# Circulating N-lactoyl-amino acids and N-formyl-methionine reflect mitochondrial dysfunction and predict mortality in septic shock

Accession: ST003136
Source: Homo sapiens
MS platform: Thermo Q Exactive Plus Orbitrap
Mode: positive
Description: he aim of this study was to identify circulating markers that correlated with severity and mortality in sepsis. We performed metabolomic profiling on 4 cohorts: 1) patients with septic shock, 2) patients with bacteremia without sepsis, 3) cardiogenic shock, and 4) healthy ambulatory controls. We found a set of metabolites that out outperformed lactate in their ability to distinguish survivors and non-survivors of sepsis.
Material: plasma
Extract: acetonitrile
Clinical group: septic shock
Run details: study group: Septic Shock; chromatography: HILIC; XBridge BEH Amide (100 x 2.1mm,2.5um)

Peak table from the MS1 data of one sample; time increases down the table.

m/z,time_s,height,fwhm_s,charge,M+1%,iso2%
289.071,383,7.4e4,7,-,-,-
799.842,383,7.1e4,7,-,-,-
259.060,383,5.8e4,8,-,-,-
111.068,383,5.3e4,10,-,-,-
330.098,383,5.0e4,7,-,-,-
375.139,383,5.0e4,7,-,-,-
145.049,383,4.5e4,9,-,-,-
393.119,384,1.0e6,11,-,-,-
194.033,384,3.8e5,13,-,-,-
263.124,384,2.7e5,8,-,-,-
95.060,384,1.8e5,16,-,-,-
481.152,384,1.7e5,10,-,-,-
359.124,384,1.6e5,17,-,-,-
392.116,384,1.5e5,11,-,-,-
81.045,384,1.4e5,104,-,-,-
130.086,384,1.1e5,21,-,-,-
180.898,384,1.1e5,5,-,-,-
264.090,384,1.0e5,11,-,-,-
430.161,384,9.7e4,16,-,-,-
158.915,384,9.2e4,4,-,-,-
144.085,384,9.2e4,24,-,-,-
82.052,384,9.0e4,21,-,-,-
200.066,384,7.3e4,21,-,-,-
227.139,384,5.4e4,8,-,-,-
171.169,385,1.0e6,24,-,-,-
162.112,385,4.9e5,24,-,-,-
246.079,385,7.0e4,11,-,-,-
132.102,385,5.0e4,20,-,-,-
501.198,385,4.6e4,10,-,-,-
257.074,387,2.5e5,12,-,-,-
257.062,387,1.4e5,7,-,-,-
372.190,388,1.1e6,11,-,-,-
360.150,388,3.6e5,15,1,14,-
337.153,388,1.1e5,11,-,-,-
399.127,388,1.0e5,7,-,-,-
349.110,388,1.0e5,6,-,-,-
250.892,388,9.7e4,13,-,-,-
279.056,388,8.6e4,7,-,-,-
191.066,388,7.3e4,12,-,-,-
131.118,388,6.0e4,17,-,-,-
301.038,388,5.5e4,6,-,-,-
371.186,389,1.4e5,12,-,-,-
184.920,389,7.5e4,10,-,-,-
175.119,389,7.3e4,15,-,-,-
290.884,389,5.7e4,5,-,-,-
375.098,389,4.4e4,9,-,-,-
368.002,390,7.9e4,10,-,-,-
425.126,392,4.3e5,5,-,-,-
246.923,392,3.9e5,10,-,-,-
346.020,392,3.6e5,7,1,10,-
365.203,392,1.7e5,7,-,-,-
270.885,392,1.6e5,9,-,-,-
145.097,392,1.3e5,7,-,-,-
298.101,392,9.7e4,6,-,-,-
371.223,392,7.9e4,7,-,-,-
478.979,392,7.5e4,7,-,-,-
500.962,392,4.9e4,7,-,-,-
160.060,393,8.1e5,4,-,-,-
284.870,393,6.3e5,7,-,-,-
132.065,393,5.0e5,6,-,-,-
74.096,393,4.6e5,25,1,6,-
111.055,393,4.3e5,21,-,-,-
189.087,393,4.1e5,6,-,-,-
306.851,393,4.0e5,7,-,-,-
183.965,393,3.6e5,6,-,-,-
102.055,393,3.3e5,7,-,-,-
205.082,393,3.1e5,5,-,-,-
128.045,393,2.9e5,20,-,-,-
205.118,393,2.9e5,23,-,-,-
108.056,393,2.4e5,18,-,-,-
135.096,393,2.3e5,18,-,-,-
364.171,393,2.3e5,4,-,-,-
137.071,393,2.3e5,18,-,-,-
124.087,393,2.2e5,24,-,-,-
187.071,393,2.1e5,6,-,-,-
435.016,393,2.0e5,6,1,22,-
114.066,393,1.9e5,253,-,-,-
157.061,393,1.7e5,18,-,-,-
264.884,393,1.7e5,5,-,-,-
144.934,393,1.5e5,7,-,-,-
123.055,393,1.5e5,26,-,-,-
456.998,393,1.5e5,7,1,23,-
132.077,393,1.3e5,17,-,-,-
286.103,393,1.3e5,6,-,-,-
384.832,393,1.1e5,5,-,-,-
166.916,393,1.0e5,7,-,-,-
139.050,393,8.0e4,16,-,-,-
153.158,393,7.7e4,22,-,-,-
192.050,393,7.5e4,6,-,-,-
413.034,393,7.4e4,5,-,-,-
136.076,393,7.4e4,21,-,-,-
420.171,393,6.8e4,6,-,-,-
133.028,393,6.7e4,5,-,-,-
86.096,393,6.7e4,21,-,-,-
162.076,393,6.5e4,20,-,-,-
85.040,393,6.3e4,21,-,-,-
375.187,393,6.3e4,6,-,-,-
194.102,393,5.8e4,9,-,-,-
286.865,393,5.6e4,6,-,-,-
163.116,393,5.2e4,16,-,-,-
